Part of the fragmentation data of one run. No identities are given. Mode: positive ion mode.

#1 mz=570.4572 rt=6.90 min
570.451 | 1000
553.430 | 396
177.112 | 323
553.460 | 222
550.127 | 159
368.368 | 154
230.142 | 149
554.440 | 149
316.305 | 141
555.430 | 131

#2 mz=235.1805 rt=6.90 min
235.178 | 1000
86.098 | 293

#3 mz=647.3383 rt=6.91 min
647.341 | 1000
527.390 | 85
315.154 | 20
133.086 | 19
458.361 | 16
567.383 | 15
325.151 | 14
264.959 | 14
289.181 | 14
455.316 | 13

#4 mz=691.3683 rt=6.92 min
691.366 | 1000
571.419 | 124
572.418 | 85
689.434 | 43
591.443 | 24
573.420 | 23
613.429 | 21
348.293 | 20
133.086 | 19
523.361 | 19

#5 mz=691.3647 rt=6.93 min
691.366 | 1000
571.409 | 119
572.410 | 35
590.427 | 33
239.082 | 27
487.354 | 21
309.133 | 20
455.243 | 20
137.133 | 18
233.179 | 18

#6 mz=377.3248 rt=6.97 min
195.125 | 1000
133.087 | 540
123.121 | 372
375.280 | 194
197.125 | 190
179.117 | 182
313.157 | 146
277.065 | 142
176.979 | 135
147.116 | 117

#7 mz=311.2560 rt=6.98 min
311.254 | 1000
293.285 | 135
185.155 | 90
309.708 | 70
239.118 | 65
209.199 | 63
135.117 | 60
181.158 | 49
293.133 | 37

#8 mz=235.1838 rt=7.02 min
235.182 | 1000
86.096 | 171
87.099 | 40
87.974 | 37

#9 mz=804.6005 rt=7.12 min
804.603 | 1000
177.113 | 236
363.174 | 161
133.087 | 131
117.090 | 123
293.184 | 115
223.158 | 112
221.149 | 110
437.242 | 96
645.447 | 96

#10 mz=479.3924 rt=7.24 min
479.399 | 1000
283.175 | 552
133.087 | 286
239.151 | 251
177.107 | 243
285.286 | 205
89.061 | 174
329.312 | 163
197.221 | 150
111.117 | 126

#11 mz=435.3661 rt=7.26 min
435.372 | 1000
89.061 | 632
133.090 | 500
239.151 | 416
197.228 | 154
177.113 | 152
329.308 | 145
285.281 | 119
104.043 | 99
197.077 | 86

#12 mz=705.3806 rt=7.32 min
705.383 | 1000
585.434 | 78
586.426 | 41
127.111 | 29
309.124 | 25
283.113 | 23
653.421 | 21
177.113 | 20
605.468 | 19
131.063 | 19

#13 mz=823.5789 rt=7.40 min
823.576 | 1000
133.085 | 66
821.523 | 55
307.178 | 39
819.591 | 38
351.103 | 34
111.118 | 33
179.104 | 33
125.096 | 33
361.248 | 33

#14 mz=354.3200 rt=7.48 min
331.307 | 1000
354.317 | 972
332.303 | 519
313.293 | 463
314.290 | 129
77.005 | 119
253.296 | 119
131.090 | 94
111.116 | 85
147.086 | 85

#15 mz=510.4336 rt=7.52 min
493.410 | 1000
510.435 | 585
133.085 | 312
494.420 | 293
283.179 | 192
89.062 | 110
177.108 | 103
495.424 | 89
221.134 | 75
343.325 | 72

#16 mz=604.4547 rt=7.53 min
604.448 | 1000
177.116 | 54
133.085 | 52
289.176 | 51
261.132 | 50
377.207 | 49
399.252 | 45
303.148 | 43
210.115 | 41
179.069 | 40

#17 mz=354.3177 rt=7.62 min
331.301 | 1000
354.319 | 704
313.294 | 262
332.303 | 216
314.294 | 178
255.129 | 115
141.106 | 105
89.040 | 104
117.070 | 97
279.125 | 83

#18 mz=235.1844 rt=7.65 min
235.181 | 1000
86.096 | 131
210.103 | 49
157.076 | 43
87.102 | 39
166.091 | 35
193.068 | 8

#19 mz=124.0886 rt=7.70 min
124.087 | 1000
124.038 | 159
124.164 | 14
124.139 | 7

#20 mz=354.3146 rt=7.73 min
354.317 | 1000
331.306 | 777
313.294 | 257
349.313 | 201
332.301 | 168
333.305 | 148
101.042 | 64
113.077 | 56
295.284 | 51
314.311 | 49

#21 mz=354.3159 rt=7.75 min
354.318 | 1000
331.303 | 826
332.305 | 305
313.289 | 147
99.063 | 96
117.074 | 96
131.089 | 87
350.314 | 59
251.273 | 53
107.091 | 47

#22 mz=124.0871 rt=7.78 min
124.087 | 1000
97.100 | 21

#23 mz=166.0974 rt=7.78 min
166.100 | 1000
124.087 | 211
151.015 | 108

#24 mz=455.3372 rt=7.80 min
455.336 | 1000
179.183 | 131
161.141 | 78
246.130 | 76
178.131 | 72
237.123 | 71
107.042 | 70
146.058 | 69
187.154 | 66
151.043 | 61

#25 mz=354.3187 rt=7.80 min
354.318 | 1000
331.300 | 947
332.301 | 188
313.294 | 141
131.088 | 135
349.302 | 135
79.015 | 122
139.150 | 91
200.015 | 78
107.056 | 76

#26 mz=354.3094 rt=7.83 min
331.302 | 1000
332.306 | 253
313.293 | 184
349.314 | 88
147.084 | 77
99.060 | 69
117.074 | 44
333.300 | 44
167.110 | 38
314.290 | 37

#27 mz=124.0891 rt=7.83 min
124.089 | 1000
123.093 | 101
124.037 | 42

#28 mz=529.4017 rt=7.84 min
529.407 | 1000
255.221 | 65
313.275 | 63
215.180 | 52
95.085 | 51
241.140 | 49
323.221 | 47
151.111 | 41
443.292 | 38
131.087 | 37

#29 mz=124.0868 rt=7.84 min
124.088 | 1000
124.039 | 154
123.092 | 115

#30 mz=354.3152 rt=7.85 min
331.301 | 1000
354.319 | 838
332.302 | 207
313.292 | 201
131.088 | 100
117.073 | 96
147.087 | 95
111.063 | 80
205.153 | 75
149.094 | 67

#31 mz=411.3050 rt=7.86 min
411.307 | 1000
409.223 | 150
276.273 | 90
351.344 | 75
241.194 | 71
327.310 | 71
395.364 | 67
161.128 | 63
173.094 | 63
353.120 | 53

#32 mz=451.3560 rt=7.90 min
451.352 | 1000
201.163 | 476
177.162 | 312
190.173 | 310
215.182 | 289
247.173 | 275
449.327 | 268
175.147 | 266
261.189 | 242
189.159 | 224

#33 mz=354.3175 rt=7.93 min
331.301 | 1000
354.318 | 729
332.307 | 346
313.292 | 245
147.081 | 142
333.307 | 139
131.086 | 87
101.043 | 51
99.064 | 49
113.078 | 45

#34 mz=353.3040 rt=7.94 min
331.302 | 1000
313.287 | 232
261.099 | 106
350.318 | 99
349.304 | 97
230.142 | 87
351.109 | 83
95.016 | 77
313.349 | 77
332.307 | 75

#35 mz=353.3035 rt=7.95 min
353.300 | 1000
331.302 | 807
332.307 | 300
313.290 | 223
349.309 | 169
117.076 | 106
183.119 | 104
253.291 | 88
80.020 | 85
328.103 | 84

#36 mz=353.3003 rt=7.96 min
331.299 | 1000
353.301 | 758
313.290 | 240
332.303 | 164
349.315 | 152
99.062 | 73
131.089 | 63
193.084 | 57
149.104 | 55
93.043 | 52

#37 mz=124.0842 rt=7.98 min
124.087 | 1000
124.035 | 232
123.092 | 38
123.047 | 14

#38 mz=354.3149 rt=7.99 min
331.303 | 1000
354.317 | 980
332.304 | 314
349.312 | 157
313.296 | 104
314.296 | 96
131.088 | 81
147.082 | 54
135.084 | 53
113.076 | 46

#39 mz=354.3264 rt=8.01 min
331.301 | 1000
332.306 | 322
313.293 | 147
117.080 | 112
95.016 | 76
333.300 | 73
131.089 | 61
95.080 | 60
121.069 | 60
184.165 | 60

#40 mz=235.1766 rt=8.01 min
235.180 | 1000
86.097 | 271
171.099 | 33
192.099 | 31

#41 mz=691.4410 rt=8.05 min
691.440 | 1000
505.345 | 103
227.130 | 99
209.080 | 80
689.483 | 64
435.201 | 56
503.343 | 37
574.393 | 33
279.125 | 32
506.342 | 30

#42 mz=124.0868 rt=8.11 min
124.087 | 1000
97.103 | 27

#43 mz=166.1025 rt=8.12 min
124.085 | 1000

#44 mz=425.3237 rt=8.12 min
425.323 | 1000
125.060 | 195
267.266 | 113
285.244 | 92
266.258 | 88
324.335 | 84
255.116 | 82
137.136 | 81
201.163 | 79
203.190 | 75

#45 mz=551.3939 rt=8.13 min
551.389 | 1000
549.384 | 468
177.113 | 134
341.302 | 88
89.063 | 80
221.139 | 70
99.118 | 65
407.313 | 62
486.354 | 61
288.217 | 59

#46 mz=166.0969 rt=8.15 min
166.099 | 1000
124.086 | 674
125.075 | 194
120.081 | 87

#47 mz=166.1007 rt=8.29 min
166.098 | 1000
124.085 | 295
125.084 | 162

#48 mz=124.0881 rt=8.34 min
124.087 | 1000
124.038 | 123
123.092 | 43

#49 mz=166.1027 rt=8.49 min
124.087 | 1000
125.086 | 593
83.063 | 412
123.119 | 303
149.099 | 261
148.089 | 208

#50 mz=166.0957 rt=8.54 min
166.097 | 1000
124.088 | 464
125.088 | 73

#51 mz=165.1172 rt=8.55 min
165.114 | 1000
124.088 | 756
139.063 | 407
126.079 | 253
148.088 | 122

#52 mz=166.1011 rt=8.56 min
124.087 | 1000
148.087 | 243
125.095 | 237
151.008 | 203
125.071 | 63

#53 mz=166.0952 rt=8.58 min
166.098 | 1000
124.086 | 165
125.069 | 32
123.096 | 22
148.083 | 20
150.062 | 12

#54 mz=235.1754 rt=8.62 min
86.098 | 1000
175.088 | 227
148.090 | 215
220.070 | 172

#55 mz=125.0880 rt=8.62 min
124.087 | 1000
125.082 | 228
124.036 | 18
124.161 | 6

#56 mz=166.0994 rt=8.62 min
166.099 | 1000
124.084 | 181
99.082 | 39
125.092 | 37
123.088 | 30

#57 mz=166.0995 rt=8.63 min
166.098 | 1000
124.088 | 128
149.079 | 42
152.003 | 27
148.088 | 27
83.063 | 23
126.068 | 8
124.995 | 6
125.065 | 5

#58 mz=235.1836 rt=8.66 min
86.098 | 1000
123.041 | 129
87.102 | 90
175.032 | 64

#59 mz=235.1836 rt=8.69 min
86.097 | 1000

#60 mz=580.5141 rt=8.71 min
563.483 | 1000
580.508 | 711
564.493 | 401
195.097 | 313
99.083 | 275
307.895 | 272
313.313 | 265
335.212 | 259
128.153 | 214
167.103 | 211

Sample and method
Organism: Homo sapiens
Acquired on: maXis
Preparation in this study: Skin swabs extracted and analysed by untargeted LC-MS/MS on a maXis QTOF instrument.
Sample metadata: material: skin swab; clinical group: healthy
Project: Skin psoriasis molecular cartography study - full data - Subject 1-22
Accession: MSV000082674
